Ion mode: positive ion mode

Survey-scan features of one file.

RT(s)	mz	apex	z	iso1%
251	779.088	6.1e4	-	-
251	958.592	6.1e4	-	-
251	659.586	1.0e5	3	67
251	659.753	9.4e4	2	66
251	660.407	8.1e4	3	89
251	568.786	7.2e4	-	-
251	568.640	7.1e4	-	-
251	652.907	6.6e4	3	147
251	788.094	5.6e4	-	-
251	667.091	8.8e4	-	-
251	667.747	8.2e4	-	-
251	666.921	7.6e4	3	80
251	574.932	7.0e4	1	46
252	674.425	6.2e4	-	-
252	674.260	6.0e4	3	89
252	581.365	5.6e4	-	-
252	675.083	6.2e4	3	67
252	593.801	5.5e4	-	-
252	587.653	5.5e4	-	-
256	246.244	1.3e5	1	13
257	435.167	1.8e5	1	16
257	187.127	7.9e4	1	10
262	716.456	5.5e4	1	32
264	261.110	1.4e5	1	11
271	214.920	8.3e5	1	4
271	84.961	7.3e5	-	-
271	186.925	1.7e5	-	-
279	158.154	7.4e4	1	8
294	274.276	4.2e5	1	15
299	616.177	1.2e5	1	33
301	214.920	8.0e5	1	4
301	84.961	6.8e5	-	-
301	125.987	1.9e5	-	-
308	242.285	1.7e5	1	13
321	387.323	7.5e4	1	18
327	459.245	5.9e5	1	20
327	475.221	1.4e5	1	18
330	413.337	1.2e5	1	21
331	214.920	7.9e5	1	4
331	84.960	6.5e5	-	-
337	354.284	9.2e4	1	15
337	359.239	7.1e4	1	16
338	337.105	1.8e5	1	15
338	468.310	1.4e5	1	18
345	282.281	3.8e5	1	15
347	452.278	6.5e4	1	18
348	494.326	3.2e5	1	19
350	372.309	5.6e4	1	18
351	299.221	1.1e5	1	13
355	520.341	1.3e5	1	21
358	482.321	1.0e5	1	18
359	568.338	5.7e4	1	27
360	478.294	2.1e5	1	19
360	502.293	6.4e4	1	22
361	214.920	8.2e5	1	4
361	84.960	6.9e5	-	-
361	520.341	1.8e6	1	19
361	542.323	2.3e5	1	23
361	544.339	1.8e5	1	22
361	279.650	1.8e5	2	26
361	520.571	7.1e4	1	11
362	104.107	1.0e5	1	4
369	424.342	8.1e4	1	20
370	496.339	7.7e5	1	19
370	518.322	1.4e5	1	19
370	104.107	5.9e4	1	4
371	267.648	8.6e4	2	24
376	269.210	9.1e4	1	11
376	313.236	2.6e5	1	13
376	752.515	8.5e4	1	34
376	546.353	6.6e4	1	25
377	492.240	7.9e4	1	16
377	454.295	1.3e6	1	17
377	708.487	1.9e5	1	32
377	476.274	1.4e5	1	16
377	436.282	1.1e5	1	18
377	246.623	8.1e4	2	21
377	454.509	6.6e4	1	5
378	664.462	2.4e5	1	29
378	494.290	1.4e5	2	45
379	496.346	4.9e6	-	-
379	497.344	2.8e6	1	19
379	518.322	2.0e6	1	22
379	267.648	1.1e6	2	22
379	496.567	7.4e5	1	22
379	515.316	6.9e5	2	49
379	991.667	4.7e5	1	46
379	496.741	3.0e5	1	32
379	496.854	2.2e5	-	-
379	478.330	1.7e5	1	20
379	534.292	1.6e5	1	18
379	762.977	1.6e5	2	77
379	497.854	1.5e5	-	-
379	599.439	1.4e5	1	23
379	497.963	1.2e5	-	-
379	518.555	9.4e4	-	-
379	580.292	2.7e5	-	-
379	507.322	7.4e4	2	62
379	276.654	6.3e4	2	26
380	620.435	3.3e5	1	26
380	459.250	9.1e4	1	17
380	480.310	7.1e4	1	21
381	581.366	6.0e4	1	27
381	576.409	4.5e5	1	23
381	522.355	3.8e5	1	18
381	544.337	6.5e4	1	19
381	532.384	4.2e5	1	23
381	104.107	1.1e5	1	4
381	537.339	8.4e4	1	25
382	488.357	3.1e5	1	20
382	493.312	1.5e5	1	21
383	421.233	5.7e4	1	15
383	449.289	1.7e5	1	20
383	444.332	1.5e5	1	19
383	405.261	2.1e5	1	16
383	361.235	1.3e5	1	17
384	400.341	5.6e5	1	18
384	125.987	1.2e5	1	3
386	518.257	1.5e5	1	15
386	259.634	1.3e5	-	-
386	475.212	1.1e5	-	-
387	480.310	2.5e6	1	22
387	502.291	2.4e5	1	18
387	462.298	1.4e5	1	18
387	480.531	1.3e5	1	18
387	339.291	1.3e5	1	17
387	520.308	8.4e4	2	48
388	544.337	1.5e6	1	22
388	544.576	6.2e4	1	4
388	560.312	8.5e4	1	18
388	478.277	5.8e4	2	43
388	522.359	4.4e6	1	48
388	522.589	3.5e5	1	20
388	280.657	3.4e5	2	24
388	522.771	1.2e5	1	38
388	522.884	8.1e4	-	-
388	606.307	7.1e4	1	23
388	485.264	5.5e4	1	19
389	541.329	5.6e4	2	52
389	438.301	3.6e6	1	25
389	438.511	2.3e5	1	20
389	499.302	1.4e5	2	46
389	238.627	1.4e5	2	21
389	438.678	9.4e4	1	38
389	504.344	8.8e4	1	20
389	482.361	4.0e5	1	18
389	460.281	2.6e5	1	16
389	476.247	1.3e5	1	15
389	433.203	8.5e4	1	16
390	426.359	6.1e5	1	21
391	214.920	8.0e5	-	-
391	84.960	6.9e5	-	-
393	383.206	1.8e5	1	14
394	125.987	1.1e5	-	-
397	502.261	5.6e4	1	19
398	464.315	1.4e6	1	19
398	486.293	9.2e4	1	17
398	464.531	6.5e4	1	6
398	251.636	5.6e4	2	24
398	508.377	1.2e5	1	21
399	548.369	1.7e5	1	24
399	358.368	1.6e5	1	19
399	468.310	8.9e4	1	18
401	510.355	2.5e5	1	20
401	368.352	5.9e4	1	19
403	327.252	4.4e5	1	13
403	283.227	1.4e5	-	-
404	452.313	1.1e5	1	18
411	452.313	2.4e5	1	17
413	428.373	4.8e5	1	21
413	482.322	1.3e5	1	19
413	341.306	7.7e4	1	18
415	524.372	2.1e5	1	20
416	454.388	7.7e4	1	25
420	425.215	9.8e4	1	16
421	214.920	7.4e5	-	-
421	84.960	5.5e5	-	-
421	782.565	9.0e4	1	38
421	725.554	5.7e4	1	37
422	504.307	6.3e5	1	18
422	260.641	1.7e5	2	24
422	520.271	1.5e5	1	17
422	501.298	1.1e5	2	46
422	477.230	7.4e4	1	15
422	482.326	3.9e6	1	28
422	464.315	4.0e5	1	19
422	341.307	2.8e5	1	17
422	482.547	2.2e5	1	26
422	482.721	9.3e4	-	-
422	482.834	6.2e4	1	43
423	522.321	1.5e5	2	51
423	524.374	4.6e6	-	-
423	525.376	2.6e6	1	11
423	546.353	2.2e6	1	23
423	524.605	3.9e5	1	22
423	281.666	3.0e5	2	25
423	524.789	1.4e5	1	41
423	562.327	1.3e5	1	22
423	524.902	1.2e5	-	-
423	525.901	7.3e4	-	-
423	506.359	5.6e4	1	24
424	543.344	9.8e4	2	49
424	546.592	9.2e4	1	9
424	487.278	9.0e4	-	-
424	608.324	8.8e4	1	24
426	104.106	1.1e5	1	4
428	508.341	1.8e5	1	21
429	550.388	3.5e5	1	22
429	572.368	5.7e4	1	24
432	526.314	1.5e5	1	20
433	303.232	1.3e5	1	18
433	808.579	6.4e4	1	41
433	782.565	1.6e5	1	36
433	725.554	9.7e4	1	36
433	735.418	1.4e5	1	37
434	466.332	3.6e6	1	32
434	488.312	5.9e5	1	16
434	466.549	2.7e5	1	18
434	252.643	1.1e5	2	23
434	466.721	1.0e5	1	35
434	504.280	9.3e4	1	20
434	294.315	7.5e4	1	17
434	485.301	6.6e4	2	48
434	466.830	6.1e4	-	-
435	508.374	1.2e5	1	22
435	510.391	1.8e5	1	20
435	532.378	1.1e5	1	20
437	456.404	9.0e4	1	24
439	492.345	2.0e5	1	18
445	492.345	8.9e4	-	-
448	367.194	1.9e5	1	17
448	373.210	7.3e4	1	18
448	329.246	7.2e5	1	18
448	385.167	7.5e4	1	21
450	214.920	7.4e5	-	-
450	84.960	5.0e5	-	-
453	742.501	5.6e5	1	35
453	735.398	7.2e5	1	35
454	719.426	3.8e6	1	63
454	714.469	7.0e5	1	40
454	473.193	4.7e5	1	20
454	719.696	2.8e5	1	26
454	307.130	1.3e5	1	13
454	719.801	1.1e5	-	-
454	719.910	1.0e5	1	30
454	720.042	6.7e4	1	56
455	741.403	7.4e4	-	-
455	717.409	5.9e5	1	33
455	305.248	2.2e6	1	18
455	782.565	8.1e5	1	35
455	760.586	6.1e5	1	36
455	808.582	3.2e5	1	36
455	725.554	2.4e5	1	36
455	703.572	2.2e5	1	35
455	786.600	2.2e5	1	36
455	287.239	2.2e5	-	-
455	343.195	1.9e5	1	16
455	780.551	1.3e5	1	35
455	269.227	7.3e4	-	-
456	361.165	1.7e5	1	19
456	349.211	1.0e5	1	16
456	758.567	9.3e4	-	-
459	368.426	1.1e5	1	20
459	331.262	2.0e5	1	20
461	245.224	9.1e4	1	17
461	263.237	3.8e5	1	15
462	782.565	1.6e6	1	37
462	808.582	6.9e5	1	36
462	725.554	5.1e5	1	34
462	780.551	2.7e5	1	36
462	337.169	1.8e5	1	17
462	806.564	1.2e5	1	34
462	850.552	6.9e4	1	37
462	754.534	6.9e4	1	36
462	782.851	6.2e4	1	12
464	313.272	8.3e4	1	17
468	282.222	1.2e5	1	17
470	339.290	7.1e4	1	18
471	307.264	6.5e4	1	17
475	139.987	1.0e5	-	-
479	494.363	4.3e5	1	20
479	516.344	1.3e5	1	20
481	520.375	1.4e5	1	22
482	406.329	1.4e5	1	21
482	338.342	8.8e4	1	18
484	198.185	6.3e4	-	-
489	782.565	2.2e6	1	41
489	808.582	1.0e6	1	36
489	725.554	4.7e5	1	34
489	780.551	4.3e5	1	38
489	806.564	1.7e5	1	37
489	754.536	1.1e5	1	34
489	782.851	9.7e4	1	16
489	768.580	8.2e4	1	32
489	850.552	8.1e4	1	37
493	196.171	2.0e5	-	-
515	413.266	6.1e5	1	19
516	391.284	8.1e4	1	22
525	338.342	5.8e5	1	19
573	553.391	2.1e5	1	26
573	531.408	9.5e4	1	28
613	429.373	1.1e5	-	-
613	430.378	5.6e4	1	21
635	144.982	1.8e6	1	3
635	103.956	1.0e6	1	1
635	493.312	9.4e4	1	21
635	537.340	8.4e4	1	24
635	449.289	7.7e4	1	21
635	581.367	6.6e4	1	24
635	413.266	5.7e4	1	20
635	405.261	5.6e4	1	19
635	124.088	2.8e5	-	-
636	850.556	4.7e5	1	41
636	876.569	2.5e5	1	38
636	247.167	1.9e5	-	-
636	878.580	9.7e4	1	27
636	226.952	8.0e4	-	-
636	782.565	2.3e6	1	42
636	808.582	1.5e6	1	35
636	810.596	5.2e5	-	-
636	798.541	1.7e5	-	-
636	756.551	1.4e5	-	-
636	782.851	9.2e4	-	-
636	766.574	7.7e4	1	32
636	349.184	7.4e4	1	13
636	834.596	7.2e4	-	-
636	230.141	7.0e4	-	-
636	214.918	2.9e5	1	4
636	780.556	8.2e4	1	30
636	239.966	6.1e4	-	-
636	760.586	4.7e6	1	34
636	786.600	2.7e6	1	36
636	399.768	3.0e5	2	42
636	734.568	2.5e5	1	35
636	760.863	1.7e5	1	12
636	412.776	1.7e5	2	45
636	744.580	1.4e5	1	37
636	703.572	1.3e5	1	36
636	255.942	1.3e5	-	-
636	813.681	1.3e5	-	-
636	141.982	1.2e5	-	-
636	478.329	1.2e5	1	21
636	705.589	1.2e5	1	35
636	811.667	1.2e5	-	-
636	746.597	1.1e5	1	34
636	758.567	1.0e5	1	21
636	786.887	8.3e4	-	-
636	504.344	7.4e4	1	25
636	814.636	6.9e4	-	-
636	506.359	5.5e4	1	25
637	139.987	3.6e5	-	-
637	271.916	1.1e5	-	-
637	230.889	8.5e4	-	-
637	812.612	7.8e4	-	-
637	137.987	1.4e5	1	14
638	96.961	6.6e4	-	-
638	113.964	4.2e5	1	3
638	172.956	7.2e4	-	-
639	128.951	2.6e5	1	3
639	89.507	7.1e4	-	-
641	158.960	6.8e4	-	-
642	130.967	2.0e5	-	-
642	125.987	1.9e5	-	-
642	97.992	6.0e4	-	-
656	154.990	9.8e4	-	-
660	84.960	7.2e5	-	-
660	298.045	6.5e4	-	-
660	141.960	1.9e5	1	4
690	214.920	8.1e5	-	-
690	84.960	8.0e5	-	-
690	238.887	8.5e4	-	-
690	298.045	8.4e4	-	-
